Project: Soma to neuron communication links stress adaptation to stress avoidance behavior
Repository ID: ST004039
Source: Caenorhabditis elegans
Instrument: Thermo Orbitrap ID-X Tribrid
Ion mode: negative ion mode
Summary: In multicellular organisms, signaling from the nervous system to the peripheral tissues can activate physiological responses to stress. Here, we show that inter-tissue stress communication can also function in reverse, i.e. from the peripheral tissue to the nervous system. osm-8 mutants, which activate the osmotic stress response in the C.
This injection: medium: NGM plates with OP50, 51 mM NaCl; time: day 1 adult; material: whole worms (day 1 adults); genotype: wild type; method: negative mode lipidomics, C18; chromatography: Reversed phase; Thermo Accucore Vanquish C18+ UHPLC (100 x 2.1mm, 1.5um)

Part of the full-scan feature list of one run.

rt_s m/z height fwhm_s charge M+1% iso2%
292 432.1928 1.5e5 12 - - -
292 271.0823 1.5e5 9 - - -
292 315.1084 1.4e5 15 - - -
292 329.1240 1.3e5 41 - - -
292 435.3140 1.3e5 11 - - -
292 517.3015 1.2e5 17 - - -
292 828.5023 1.2e5 75 - - -
292 261.0979 1.1e5 15 - - -
292 289.1655 1.1e5 12 - - -
292 427.1968 1.0e5 18 - - -
292 297.2070 9.3e4 9 - - -
292 501.3066 9.0e4 20 - - -
292 772.4760 8.5e4 17 - - -
292 437.3995 8.5e4 26 - - -
292 297.0970 8.3e4 11 - - -
292 589.2862 7.6e4 9 - - -
292 332.1430 7.5e4 26 - - -
292 827.4889 7.0e4 9 - - -
292 797.4378 6.3e4 9 - - -
292 517.2285 6.1e4 43 - - -
292 383.2071 6.1e4 61 - - -
292 591.3383 5.8e4 17 - - -
292 371.1342 5.8e4 20 - - -
292 290.1324 5.7e4 66 - - -
292 859.5521 5.6e4 26 - - -
292 277.2173 5.5e4 9 - - -
292 388.2053 5.5e4 46 - - -
292 357.2642 5.3e4 24 - - -
292 477.1973 4.8e4 27 - - -
294 287.1134 3.9e5 170 - - -
294 373.1863 3.9e5 948 - - -
294 433.2074 2.8e5 778 1 23 -
294 375.2019 2.0e5 910 1 34 -
294 313.1654 1.9e5 59 - - -
294 387.1656 1.9e5 292 - - -
294 255.2175 1.4e5 8 - - -
294 475.2181 1.3e5 15 - - -
294 289.0927 1.2e5 12 - - -
294 453.2336 1.2e5 12 - - -
294 349.1500 1.1e5 40 - - -
294 305.1240 9.0e4 14 - - -
294 353.1601 8.6e4 17 - - -
294 288.9980 8.6e4 26 - - -
294 499.3637 8.1e4 14 - - -
294 316.1480 8.0e4 14 - - -
294 341.1234 7.9e4 43 - - -
294 390.1846 7.9e4 18 - - -
294 295.1186 7.3e4 29 - - -
294 510.2184 7.2e4 18 - - -
294 272.1219 7.2e4 105 - - -
294 537.4520 7.0e4 11 - - -
294 469.2286 6.8e4 17 - - -
294 563.3071 6.8e4 28 - - -
294 436.1819 6.6e4 27 - - -
294 551.4676 6.1e4 53 - - -
294 535.3119 6.1e4 56 - - -
294 392.2003 5.2e4 49 - - -
296 537.4882 2.3e5 6 1 48 -
296 577.2326 2.1e5 11 - - -
296 812.5071 1.4e5 14 - - -
296 373.1499 1.3e5 32 - - -
296 347.1343 1.2e5 15 - - -
296 901.5418 9.0e4 17 - - -
296 369.1914 8.7e4 29 - - -
296 335.1709 8.4e4 12 - - -
296 467.4101 8.3e4 32 - - -
296 898.5220 7.9e4 9 - - -
296 547.3120 7.8e4 24 - - -
296 498.2186 7.8e4 11 - - -
296 448.2268 7.7e4 12 - - -
296 523.2756 7.6e4 17 - - -
296 545.2601 7.5e4 41 - - -
296 483.3689 7.4e4 21 - - -
296 281.1029 7.0e4 11 - - -
296 330.1637 6.4e4 32 - - -
296 300.1531 6.3e4 85 - - -
296 425.2904 5.4e4 52 - - -
296 519.3172 5.0e4 18 - - -
296 420.2316 5.0e4 27 - - -
297 489.3429 2.1e5 11 1 34 -
297 405.1761 1.6e5 514 - - -
297 505.2649 1.4e5 34 - - -
297 921.5678 1.2e5 17 1 49 -
297 493.2287 1.0e5 17 - - -
297 366.2261 1.0e5 5 - - -
297 507.2808 9.5e4 14 - - -
297 577.2861 9.0e4 15 - - -
297 545.2962 8.7e4 18 - - -
297 443.1917 8.7e4 15 - - -
297 399.1656 8.3e4 93 - - -
297 437.2388 7.3e4 47 - - -
297 814.5224 7.1e4 20 - - -
297 427.2333 6.7e4 88 - - -
297 529.2650 6.3e4 98 - - -
297 452.1770 5.7e4 12 - - -
297 397.2589 5.0e4 24 - - -
297 512.2343 4.9e4 12 - - -
297 369.2279 4.9e4 79 - - -
299 445.2542 4.5e5 8 1 20 26
299 585.4862 2.7e5 6 - - -
299 399.3113 1.9e5 6 - - -
299 377.2360 1.6e5 6 - - -
299 461.3299 1.5e5 8 - - -
299 491.3586 1.4e5 6 - - -
299 510.2285 1.3e5 8 - - -
299 457.2084 1.2e5 15 - - -
299 439.2371 1.1e5 6 - - -
299 288.2922 1.1e5 8 - - -
299 754.4518 8.1e4 40 - - -
299 359.2434 8.0e4 15 - - -
299 455.3371 7.7e4 15 - - -
299 513.4153 6.7e4 6 - - -
299 499.2544 6.6e4 31 - - -
299 450.1974 5.9e4 17 - - -
299 459.1867 5.5e4 56 - - -
300 303.1083 1.5e5 50 - - -
300 772.5124 9.7e4 8 - - -
300 493.4257 9.4e4 44 - - -
300 814.4866 8.3e4 87 - - -
300 515.3220 7.3e4 12 - - -
300 874.5784 6.7e4 17 - - -
300 762.4918 6.4e4 11 - - -
300 258.1061 5.5e4 44 - - -
302 920.5640 1.6e5 27 - - -
302 892.5325 7.8e4 8 - - -
302 521.2600 7.5e4 125 - - -
302 415.3060 5.8e4 71 - - -
302 718.4654 5.4e4 20 - - -
302 412.3064 5.4e4 12 - - -
303 878.5536 1.7e5 17 - - -
303 788.5074 1.1e5 24 - - -
305 341.3056 2.0e5 9 - - -
305 858.5481 8.8e4 24 - - -
305 255.2416 5.6e4 14 - - -
308 381.2067 1.1e5 15 - - -
309 882.5487 2.9e5 9 1 56 17
309 581.4783 4.7e4 38 - - -
311 872.5645 1.5e5 27 1 51 -
311 446.3482 1.2e5 6 - - -
311 834.5491 8.2e4 14 - - -
312 697.3591 7.3e4 9 1 66 -
314 389.2668 2.6e5 8 - - -
314 325.2745 2.1e5 8 - - -
314 519.2447 9.0e4 24 - - -
314 902.5538 8.2e4 21 - - -
314 842.5174 6.7e4 17 - - -
314 311.1134 5.2e4 73 - - -
315 527.4313 1.3e5 6 - - -
315 918.5485 1.3e5 11 1 68 -
315 744.4816 8.8e4 27 - - -
315 501.2338 8.7e4 20 - - -
315 942.5696 8.0e4 15 1 59 -
315 481.2287 5.4e4 70 - - -
318 297.2796 1.7e5 70 - - -
318 559.4576 1.5e5 6 - - -
318 433.2543 1.2e5 6 - - -
318 760.5122 7.1e4 18 - - -
320 770.4970 1.5e5 9 1 41 -
320 269.2562 1.2e5 6 - - -
320 776.5070 1.2e5 15 - - -
320 901.4858 1.1e5 6 - - -
320 321.1917 4.7e4 30 - - -
321 393.2772 1.7e5 8 - - -
321 894.5489 1.0e5 11 - - -
323 641.5721 1.0e5 6 - - -
323 479.3373 9.3e4 8 - - -
323 403.3060 8.5e4 8 - - -
323 613.5412 7.5e4 6 - - -
323 476.1261 7.3e4 6 - - -
323 390.3124 5.5e4 26 - - -
323 383.3163 5.1e4 12 - - -
325 443.3374 1.0e5 9 - - -
325 732.4826 5.7e4 11 - - -
325 305.0229 4.9e4 68 - - -
328 870.5488 1.0e5 21 1 56 -
329 879.5572 8.5e4 14 - - -
329 731.4649 4.9e4 53 - - -
329 478.2373 4.7e4 17 - - -
331 351.2512 3.3e5 6 1 29 -
331 880.5696 1.3e5 12 1 51 -
331 429.2853 5.2e4 61 - - -
331 575.3069 5.1e4 46 - - -
332 559.4575 4.6e5 8 1 41 -
332 333.2798 1.8e5 6 - - -
332 844.5123 1.6e5 9 1 48 -
332 387.3111 7.6e4 6 - - -
332 854.5535 5.5e4 27 - - -
334 425.3056 2.6e5 8 1 25 -
334 727.4336 2.5e5 6 1 38 -
334 280.2361 5.4e4 59 - - -
334 387.2746 4.9e4 15 - - -
335 813.4701 3.6e5 6 1 48 -
335 377.2669 2.5e5 9 1 25 -
335 860.5644 2.3e5 17 1 46 -
338 856.5333 1.3e5 11 1 71 -
338 313.0782 8.5e4 11 - - -
340 577.2326 2.0e5 11 1 38 18
340 894.5488 1.7e5 8 1 58 -
340 768.4809 1.4e5 8 1 40 -
341 760.5124 5.5e4 11 - - -
343 395.3526 2.4e5 9 1 24 -
343 283.2560 1.3e5 23 - - -
343 920.5642 5.7e4 8 - - -
344 794.4967 2.9e5 9 1 40 -
344 914.5151 6.7e4 9 - - -
344 882.5846 5.0e4 12 - - -
346 397.3682 1.2e5 11 - - -
346 497.3480 5.8e4 23 - - -
346 838.5219 4.9e4 8 - - -
346 842.5536 4.7e4 23 - - -
347 898.5792 1.6e5 12 1 45 -
347 334.1586 7.4e4 84 - - -
347 327.1082 5.5e4 47 - - -
347 549.2547 5.5e4 70 - - -
347 840.5376 5.2e4 12 - - -
347 302.1324 5.0e4 9 - - -
349 459.2700 2.7e5 8 - - -
349 295.2783 1.5e5 6 - - -
349 471.2238 9.7e4 20 - - -
349 810.4922 7.1e4 9 - - -
349 437.2025 5.8e4 44 - - -
349 393.1762 5.4e4 53 - - -
349 513.3793 5.0e4 12 - - -
349 494.2237 4.7e4 30 - - -
349 483.3688 4.7e4 18 - - -
350 591.5357 4.2e5 6 - - -
350 758.4975 1.9e5 9 1 66 -
350 579.5356 1.7e5 8 - - -
350 475.3456 1.3e5 8 - - -
350 413.3269 1.3e5 8 - - -
350 866.5543 7.5e4 9 - - -
350 436.1820 6.6e4 30 - - -
350 820.5122 6.4e4 15 1 56 -
350 561.3275 6.3e4 53 - - -
350 371.1342 6.1e4 61 - - -
350 331.2124 4.7e4 29 - - -
352 541.4468 1.9e5 8 1 41 -
352 882.5268 1.3e5 11 1 61 -
352 509.1699 7.4e4 9 - - -
352 885.5668 6.2e4 15 - - -
352 551.2706 5.2e4 73 - - -
352 420.2315 5.0e4 32 - - -
352 376.1690 4.7e4 71 - - -
352 459.2959 4.7e4 27 - - -
353 790.5228 5.6e4 11 - - -
353 325.2746 5.3e4 36 - - -
353 567.5354 4.9e4 30 - - -
353 569.1912 4.7e4 17 - - -
353 435.1867 4.7e4 55 - - -
355 782.4966 1.4e5 14 1 50 -
355 555.4262 5.5e4 8 - - -
358 874.5799 2.5e5 11 1 58 -
358 952.5303 1.5e5 9 1 45 -
359 835.4517 1.9e5 6 - - -
359 403.1604 6.6e4 126 - - -
359 427.2696 6.2e4 17 - - -
359 277.1807 5.2e4 58 - - -
359 357.1185 5.0e4 35 - - -
361 487.4363 1.3e5 6 - - -
361 495.4414 9.9e4 32 1 44 -
361 370.3040 7.3e4 36 - - -
361 413.2540 6.6e4 71 - - -
361 499.3272 6.2e4 20 - - -
362 525.2502 3.0e5 11 1 32 22
362 479.2235 1.9e5 8 - - -
362 443.2633 1.5e5 14 - - -
362 443.2273 1.5e5 11 - - -
362 506.2427 1.4e5 12 1 54 -
362 887.5004 1.2e5 6 - - -
362 589.3048 8.2e4 8 - - -
362 557.2398 7.2e4 8 - - -
362 519.3171 6.0e4 21 - - -
364 427.2147 2.3e5 9 - - -
364 727.5182 1.9e5 9 1 56 -
364 359.1524 1.8e5 9 - - -
364 429.2126 1.5e5 41 - - -
364 533.2604 1.5e5 12 - - -
364 565.2851 9.1e4 14 - - -
364 501.2701 8.5e4 152 - - -
364 431.3374 7.4e4 6 - - -
364 481.2203 7.0e4 8 - - -
364 390.3122 6.5e4 97 - - -
364 391.2332 5.9e4 119 - - -
364 503.2681 5.9e4 8 - - -
364 587.3068 5.9e4 17 - - -
364 473.2023 5.5e4 40 - - -
364 491.2127 5.3e4 55 - - -
364 281.1029 5.0e4 55 - - -
364 425.2905 5.0e4 20 - - -
364 575.2705 4.9e4 36 - - -
365 940.5303 3.2e5 11 1 65 25
365 465.4309 2.1e5 44 1 35 -
365 861.5026 1.2e5 9 - - -
365 774.5279 7.4e4 11 - - -
365 314.0098 6.0e4 26 - - -
365 589.2862 6.0e4 17 - - -
365 485.2752 5.1e4 70 - - -
365 539.4676 5.1e4 17 - - -
365 453.3580 5.0e4 20 - - -
367 782.4969 2.1e5 9 1 58 -
367 369.3006 1.8e5 55 - - -
367 844.5122 8.7e4 9 - - -
367 415.2698 5.8e4 73 - - -
367 441.2853 5.4e4 68 - - -
369 882.5493 1.7e5 8 1 45 -
369 856.5701 1.0e5 6 - - -
369 764.4861 6.9e4 8 - - -
369 778.5019 6.3e4 9 - - -
369 563.2704 5.9e4 71 - - -
370 896.5647 1.3e5 14 - - -
372 808.5126 3.0e5 11 1 56 -
372 454.3535 3.0e5 8 - - -
372 746.4969 1.8e5 11 - - -
372 880.5695 1.1e5 12 1 72 -
372 503.2135 7.7e4 15 - - -
372 258.1061 5.6e4 195 - - -
373 427.3425 2.7e5 9 - - -
373 773.4390 1.2e5 5 - - -
373 441.2124 7.3e4 224 - - -
373 866.5540 5.5e4 14 - - -
373 543.3899 5.1e4 17 - - -
373 297.0958 5.0e4 15 - - -
373 430.2160 5.0e4 17 - - -
375 283.2510 3.9e5 9 - - -
375 772.5124 3.9e5 8 1 42 -
375 589.5172 3.4e5 8 1 37 -
375 283.2479 2.0e5 8 - - -
375 671.5205 1.3e5 8 - - -
375 790.5230 1.1e5 14 - - -
375 368.2416 9.2e4 12 - - -
375 383.2073 8.0e4 14 - - -
375 509.2601 7.7e4 37 - - -
375 1082.7776 7.6e4 6 - - -
375 281.1756 6.4e4 43 - - -
375 481.2288 5.6e4 33 - - -
375 577.2863 5.5e4 38 - - -
375 404.2002 5.5e4 35 - - -
375 820.5123 5.1e4 23 - - -
376 447.2699 4.2e5 9 1 27 -
376 580.3389 2.5e5 5 - - -
376 512.2444 2.1e5 9 - - -
376 463.3457 2.0e5 12 - - -
376 405.2126 2.0e5 6 - - -
376 461.1440 1.5e5 6 - - -
376 371.2070 1.5e5 804 - - -
376 385.3109 1.4e5 8 - - -
376 457.2438 1.4e5 667 - - -
376 395.1918 1.3e5 11 - - -
376 359.1344 1.3e5 8 - - -
376 441.2529 1.1e5 9 - - -
376 460.2241 1.0e5 11 - - -
376 332.1429 9.4e4 44 - - -
376 349.1864 8.9e4 43 - - -
376 381.2407 8.8e4 8 - - -
376 395.3162 8.4e4 67 - - -
376 371.1340 8.2e4 11 - - -
376 274.1011 8.1e4 68 - - -
376 339.1808 8.0e4 36 - - -
376 589.3225 7.9e4 14 - - -
376 591.3018 7.5e4 123 - - -
376 280.2361 7.2e4 17 - - -
376 438.1981 6.9e4 11 - - -
376 397.2228 6.6e4 75 - - -
376 436.1820 6.3e4 11 - - -
376 284.1219 6.1e4 44 - - -
376 351.2518 5.7e4 6 - - -
376 577.3225 5.4e4 23 - - -
378 910.5800 2.7e5 8 1 60 -
378 379.2517 1.3e5 8 - - -
378 418.2159 1.0e5 30 - - -
378 784.4921 9.7e4 11 1 52 -
378 355.1395 9.6e4 15 - - -
378 882.5274 9.5e4 8 - - -
378 882.5842 8.0e4 8 - - -
378 454.1929 7.0e4 9 - - -
378 258.1427 6.8e4 30 - - -
378 393.2124 6.1e4 237 - - -
378 876.5946 5.7e4 15 - - -
379 782.4967 1.6e5 9 - - -
379 391.2825 1.6e5 6 - - -
379 766.5015 5.4e4 14 - - -
379 290.1324 5.0e4 29 - - -
379 370.3040 4.8e4 18 - - -
381 856.5692 5.7e4 9 - - -
381 862.5806 5.0e4 9 - - -
382 875.5834 5.8e4 6 - - -
384 369.3369 3.7e5 14 1 22 -
384 815.4853 8.5e4 8 - - -
384 499.4365 6.5e4 6 - - -
385 796.5123 3.8e5 11 1 50 -
385 799.4545 2.4e5 8 1 52 -
385 604.4614 8.0e4 8 - - -
385 733.4808 5.3e4 82 - - -
385 270.2517 5.1e4 102 - - -
387 757.4628 2.4e5 8 - - -
387 916.5305 1.4e5 9 - - -
387 900.5952 5.7e4 9 - - -
388 491.3711 1.6e5 6 - - -
388 754.5013 9.6e4 11 - - -
388 415.1603 5.7e4 64 - - -
